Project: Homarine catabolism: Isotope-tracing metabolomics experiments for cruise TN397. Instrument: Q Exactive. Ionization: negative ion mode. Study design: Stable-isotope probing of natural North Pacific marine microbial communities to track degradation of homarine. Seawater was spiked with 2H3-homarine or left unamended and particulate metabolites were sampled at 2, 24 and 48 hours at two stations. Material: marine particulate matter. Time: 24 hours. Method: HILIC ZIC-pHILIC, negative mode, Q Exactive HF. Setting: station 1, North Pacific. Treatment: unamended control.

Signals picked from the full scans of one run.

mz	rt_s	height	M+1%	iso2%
147.0304	225	9.2e4	-	-
149.0825	225	9.1e4	-	-
201.0891	225	8.9e4	-	-
218.1046	225	8.7e4	-	-
211.0736	225	8.5e4	-	-
176.0572	225	8.1e4	-	-
196.0624	225	8.1e4	-	-
93.0196	225	8.1e4	-	-
228.0888	225	7.8e4	-	-
229.0844	225	7.8e4	-	-
227.1052	225	7.7e4	-	-
189.0890	225	7.7e4	-	-
126.0299	225	7.7e4	-	-
203.0934	225	7.5e4	-	-
164.0570	225	7.3e4	-	-
180.0772	225	7.3e4	-	-
152.0821	225	6.9e4	-	-
205.0724	225	6.5e4	-	-
243.1000	225	6.4e4	-	-
187.0982	225	6.3e4	-	-
255.1000	225	5.3e4	-	-
125.0459	225	5.2e4	-	-
97.0509	225	5.0e4	-	-
159.0303	225	5.0e4	-	-
207.0882	225	4.8e4	-	-
325.1847	225	4.5e4	-	-
106.0197	225	4.4e4	-	-
248.9004	225	4.2e4	-	-
115.0390	226	3.7e5	-	-
61.0271	226	1.1e5	-	-
110.0237	226	8.1e4	-	-
113.0234	226	5.1e4	-	-
117.0910	226	4.4e4	-	-
159.0669	227	5.0e5	-	-
116.0244	227	3.4e5	-	-
134.0715	227	3.1e5	-	-
135.0302	227	1.8e5	-	-
94.0400	227	1.7e5	-	-
174.0667	227	1.2e5	-	-
199.0734	227	1.2e5	-	-
73.0157	227	1.2e5	-	-
188.0935	227	9.8e4	-	-
248.7664	227	8.7e4	-	-
96.0444	227	7.0e4	-	-
107.0604	227	7.0e4	-	-
96.0193	227	6.2e4	-	-
106.0970	227	6.1e4	-	-
172.0702	227	4.8e4	-	-
104.0243	228	1.7e5	-	-
123.7650	228	4.4e4	-	-
112.0506	229	1.4e5	-	-
115.0503	229	1.4e5	-	-
151.0617	229	1.3e5	-	-
80.0242	229	1.1e5	-	-
139.0616	229	7.1e4	-	-
129.0184	230	1.9e5	-	-
165.0775	230	1.7e5	-	-
86.0236	231	4.1e5	-	-
95.0603	231	1.2e5	-	-
72.9919	231	8.4e4	-	-
128.0344	231	5.8e4	-	-
215.0095	231	5.1e4	-	-
153.0660	231	4.8e4	-	-
61.0015	232	2.8e5	-	-
119.0434	232	4.2e4	-	-
74.9927	233	5.7e4	-	-
95.9791	234	3.5e5	-	-
182.9963	234	1.2e5	-	-
237.0893	234	6.7e4	-	-
122.0543	234	4.5e4	-	-
95.0240	235	5.6e5	-	-
207.0659	235	3.7e5	-	-
98.0349	235	1.6e5	-	-
85.0396	235	1.1e5	-	-
172.9573	235	1.0e5	-	-
100.0029	235	8.4e4	-	-
137.0711	235	8.4e4	-	-
125.0710	235	7.8e4	-	-
85.0032	235	7.2e4	-	-
123.0302	235	5.8e4	-	-
215.0931	235	4.8e4	-	-
178.0728	235	4.5e4	-	-
134.0462	236	6.5e4	-	-
196.0625	237	8.9e4	-	-
76.9689	238	5.1e5	-	-
96.9763	238	2.5e5	-	-
61.0070	238	7.7e4	-	-
187.1084	238	6.2e4	-	-
116.0343	238	5.4e4	-	-
221.1545	239	6.8e4	-	-
171.1384	240	5.6e4	-	-
157.0114	241	6.3e4	-	-
138.0664	242	4.2e5	-	-
65.9974	242	4.0e5	-	-
67.0289	242	3.9e5	-	-
69.0082	242	3.3e5	-	-
84.0192	242	2.2e5	-	-
123.0666	242	2.1e5	-	-
104.0243	242	1.9e5	-	-
119.0353	242	1.3e5	-	-
140.0457	242	1.2e5	-	-
94.0036	242	1.0e5	-	-
68.0242	242	8.7e4	-	-
143.0353	242	8.2e4	-	-
150.0300	242	8.1e4	-	-
228.0888	242	7.4e4	-	-
101.0345	242	6.7e4	-	-
82.9598	242	6.2e4	-	-
201.0889	242	6.0e4	-	-
115.0139	242	5.0e4	-	-
154.0613	243	4.4e4	-	-
79.0290	244	1.2e5	-	-
117.0195	244	8.0e4	-	-
149.0824	244	5.8e4	-	-
159.0303	244	5.3e4	-	-
187.0813	244	4.2e4	-	-
155.0355	245	6.3e4	-	-
96.0192	245	5.9e4	-	-
473.2829	245	5.3e4	-	-
74.9927	246	6.0e4	-	-
111.0189	248	2.2e5	-	-
61.0042	249	1.2e5	-	-
150.0300	249	6.4e4	-	-
61.0018	250	2.9e5	-	-
214.0799	250	7.2e4	-	-
139.9372	250	6.5e4	-	-
308.0484	250	5.5e4	-	-
96.0444	250	4.5e4	-	-
117.0196	250	4.5e4	-	-
78.9178	251	5.8e4	-	-
194.9271	251	5.4e4	-	-
243.1002	251	5.3e4	-	-
248.7663	253	7.4e4	-	-
61.9695	253	5.6e4	-	-
62.0124	254	1.5e5	-	-
284.2679	254	1.4e5	-	-
61.0358	254	1.2e5	-	-
337.9063	254	6.3e4	-	-
174.0667	255	8.8e4	-	-
91.0389	255	6.9e4	-	-
249.0980	255	6.5e4	-	-
171.1383	255	6.5e4	-	-
151.0505	255	5.9e4	-	-
61.9980	256	1.5e5	-	-
91.0210	257	2.6e5	-	-
181.9372	257	5.5e4	-	-
63.9914	258	4.3e5	-	-
61.9780	258	1.1e5	-	-
109.9409	258	5.9e4	-	-
123.7659	258	4.8e4	-	-
62.9842	259	2.4e5	-	-
209.9488	259	2.0e5	-	-
115.0754	260	2.5e5	-	-
117.0195	260	9.3e4	-	-
273.0766	260	7.0e4	-	-
96.0444	260	6.3e4	-	-
248.7663	260	6.0e4	-	-
193.0727	260	5.3e4	-	-
62.0130	261	1.3e5	-	-
98.9653	261	8.8e4	-	-
83.0433	261	7.5e4	-	-
147.0303	261	7.5e4	-	-
228.0889	261	5.9e4	-	-
61.0014	262	3.5e5	-	-
68.0242	262	9.0e4	-	-
115.0057	263	6.3e4	-	-
222.9699	263	5.6e4	-	-
159.0304	263	5.4e4	-	-
158.0353	263	5.4e4	-	-
136.9475	263	5.2e4	-	-
146.9651	264	1.7e5	-	-
134.0545	264	4.7e4	-	-
66.0085	265	5.1e5	-	-
90.0086	265	4.6e5	-	-
146.0715	265	2.5e5	-	-
213.0892	265	1.5e5	-	-
202.0731	265	1.5e5	-	-
152.0457	265	1.3e5	-	-
156.0559	265	1.2e5	-	-
61.9981	265	1.2e5	-	-
146.0544	265	1.2e5	-	-
183.0671	265	1.0e5	-	-
140.0456	265	1.0e5	-	-
134.0589	265	8.8e4	-	-
149.0824	265	8.2e4	-	-
143.0354	265	8.0e4	-	-
100.0029	265	7.1e4	-	-
170.0465	265	7.1e4	-	-
169.0514	265	6.8e4	-	-
230.1047	265	6.8e4	-	-
176.0824	265	6.2e4	-	-
243.0999	265	6.0e4	-	-
110.0713	265	5.0e4	-	-
108.0192	266	2.9e5	-	-
184.0623	266	1.2e5	-	-
112.0393	266	7.4e4	-	-
93.0276	266	7.0e4	-	-
101.0345	266	6.6e4	-	-
126.0300	266	6.2e4	-	-
151.0505	266	4.3e4	-	-
135.0303	267	1.2e5	-	-
85.0032	267	5.5e4	-	-
77.9685	267	4.7e4	-	-
61.0269	268	8.0e4	-	-
191.0570	268	7.3e4	-	-
199.1700	268	6.4e4	-	-
105.9825	268	5.6e4	-	-
96.0192	269	5.0e4	-	-
61.0364	269	1.3e5	-	-
137.0540	269	4.2e4	-	-
80.0242	270	8.6e4	-	-
176.0935	270	4.7e4	-	-
98.9656	271	1.1e5	-	-
84.0079	272	2.2e5	-	-
249.0982	272	6.2e4	-	-
117.0196	272	5.4e4	-	-
111.0077	272	5.1e4	-	-
205.0719	273	7.1e4	-	-
99.0553	273	5.6e4	-	-
87.0188	274	6.7e4	-	-
116.9334	274	6.4e4	-	-
128.0343	274	5.8e4	-	-
112.0142	274	4.9e4	-	-
154.9466	274	4.4e4	-	-
76.9868	275	5.0e5	-	-
214.0805	275	8.5e4	-	-
94.0035	275	8.4e4	-	-
157.0114	275	6.1e4	-	-
154.0612	275	5.7e4	-	-
72.0160	275	5.5e4	-	-
308.0483	275	5.3e4	-	-
61.0062	276	6.9e4	-	-
337.9060	276	4.6e4	-	-
227.2017	277	4.7e4	-	-
91.0389	278	5.8e4	-	-
76.9869	279	4.8e5	-	-
160.0509	279	1.6e5	-	-
98.9656	279	1.2e5	-	-
117.0194	279	9.4e4	-	-
125.0711	279	7.1e4	-	-
178.0617	279	5.6e4	-	-
78.9177	279	5.5e4	-	-
115.0058	279	5.4e4	-	-
99.0077	279	6.3e4	-	-
135.0383	279	5.8e4	-	-
116.0343	280	5.6e4	-	-
141.0006	281	7.2e4	-	-
61.0270	281	7.1e4	-	-
75.0076	283	4.8e5	-	-
213.0734	283	7.7e4	-	-
199.1700	283	5.0e4	-	-
61.0104	284	5.2e4	-	-
90.9702	285	5.0e4	-	-
98.9656	286	1.1e5	-	-
117.0910	286	5.2e4	-	-
80.9157	287	6.6e4	-	-
82.0481	288	4.9e4	-	-
164.0710	289	1.3e5	-	-
61.0430	289	6.4e4	-	-
239.1128	289	5.0e4	-	-
61.0010	290	5.0e5	-	-
160.0621	290	1.8e5	-	-
94.0399	290	1.7e5	-	-
85.0396	290	1.1e5	-	-
94.0035	290	1.1e5	-	-
98.9656	290	1.1e5	-	-
80.0242	290	9.3e4	-	-
179.0569	290	8.8e4	-	-
201.0890	290	8.4e4	-	-
166.0617	290	6.8e4	-	-
164.0653	290	6.0e4	-	-
150.0300	290	5.9e4	-	-
205.0727	290	4.8e4	-	-
200.0573	291	5.7e4	-	-
148.0702	291	5.3e4	-	-
204.0887	292	7.9e4	-	-
222.9698	292	6.3e4	-	-
131.0605	292	4.8e4	-	-
192.0887	292	4.6e4	-	-
61.0358	293	1.2e5	-	-
151.0506	293	4.2e4	-	-
110.0237	294	7.7e4	-	-
134.0544	294	7.2e4	-	-
143.0354	294	7.0e4	-	-
100.9982	294	4.2e4	-	-
61.0041	295	1.0e5	-	-
95.0240	297	5.6e5	-	-
121.0590	297	9.0e4	-	-
68.0242	297	7.4e4	-	-
228.0889	297	6.2e4	-	-
100.0029	297	6.2e4	-	-
85.0032	297	6.1e4	-	-
241.0842	297	4.5e4	-	-
117.0910	297	4.4e4	-	-
308.0482	298	5.5e4	-	-
98.9657	299	1.2e5	-	-
171.1383	299	6.7e4	-	-
221.1545	299	6.2e4	-	-
124.0587	299	5.0e4	-	-
77.9685	300	5.2e4	-	-
108.0451	300	4.5e4	-	-
74.9927	300	4.4e4	-	-
213.0891	300	1.1e5	-	-
126.0299	300	5.9e4	-	-
157.0114	300	5.5e4	-	-
249.1780	300	4.6e4	-	-
79.9562	301	1.1e5	-	-
117.0448	301	8.3e4	-	-
178.0728	301	5.1e4	-	-
132.0193	301	4.9e4	-	-
170.0465	301	4.3e4	-	-
76.9868	302	4.4e5	-	-
112.0506	302	8.5e4	-	-
99.0553	302	6.3e4	-	-
218.1047	302	5.5e4	-	-
164.0651	302	5.0e4	-	-
237.0892	303	5.2e4	-	-
96.0193	303	5.1e4	-	-
61.0367	304	7.7e4	-	-
169.0513	305	5.9e4	-	-
147.0556	305	5.2e4	-	-
122.0349	306	5.8e5	-	-
171.0670	306	5.0e5	-	-
61.0016	306	4.6e5	-	-
172.0622	306	3.1e5	-	-
177.0776	306	3.0e5	12	-
146.0715	306	2.7e5	-	-
144.0558	306	2.7e5	-	-
119.0604	306	1.6e5	-	-
148.0620	306	1.5e5	-	-
117.0198	306	1.5e5	-	-
142.0401	306	9.9e4	-	-
155.0355	306	9.9e4	-	-
119.0353	306	8.4e4	-	-
239.1063	306	8.4e4	-	-
106.0973	306	7.5e4	-	-
137.0540	306	7.2e4	-	-
159.0304	306	6.3e4	-	-
243.0999	306	6.1e4	-	-
112.0141	306	5.9e4	-	-
82.0480	306	5.5e4	-	-
123.0303	306	4.8e4	-	-
152.0822	306	4.8e4	-	-
105.9825	307	5.5e4	-	-
115.0502	308	8.0e4	-	-
164.0571	308	6.1e4	-	-
311.1690	308	5.2e4	-	-
187.0981	308	4.3e4	-	-
173.0462	309	1.2e5	-	-
117.0546	309	4.8e4	-	-
137.0711	310	6.3e4	-	-
149.0541	310	4.8e4	-	-
200.0573	310	5.5e4	-	-
199.1700	311	5.8e4	-	-
61.0367	312	8.7e4	-	-
107.0604	312	4.7e4	-	-
78.9177	312	4.7e4	-	-
93.0002	313	3.0e5	-	-
227.2018	313	5.2e4	-	-
61.0271	314	1.2e5	-	-
117.0911	314	4.4e4	-	-
161.0461	316	1.7e5	-	-
133.0591	316	1.5e5	-	-
193.0727	316	6.6e4	-	-
123.7678	316	4.5e4	-	-
93.0002	317	4.8e5	-	-
207.0659	317	6.9e4	-	-
68.0242	317	6.7e4	-	-
132.0387	318	5.6e4	-	-
74.9896	318	5.2e4	-	-
137.0540	318	4.7e4	-	-
172.0703	318	4.6e4	-	-
112.0506	319	1.4e5	-	-
151.0617	319	1.0e5	-	-
154.0613	319	7.9e4	-	-
216.0889	320	1.2e5	-	-
164.0458	320	9.2e4	-	-
179.0569	320	8.2e4	-	-
126.0663	320	7.6e4	-	-
93.0193	320	4.8e4	-	-
116.0343	320	4.6e4	-	-
205.0727	321	4.3e4	-	-
115.0754	321	2.7e5	-	-
61.0361	321	1.1e5	-	-
91.0389	321	6.5e4	-	-
118.9410	321	4.5e4	-	-
117.0197	323	9.2e4	-	-
189.0889	323	6.3e4	-	-
147.0556	323	6.1e4	-	-
123.0302	324	4.9e4	-	-
80.0106	324	4.7e4	-	-
308.0481	324	4.2e4	-	-
128.0343	326	5.0e4	-	-
337.9064	326	4.9e4	-	-
129.0548	326	4.7e4	-	-
336.3276	327	8.1e4	-	-
82.9598	327	6.5e4	-	-
78.9657	328	7.0e4	-	-
134.0714	329	2.7e5	-	-
135.0554	329	1.7e5	-	-
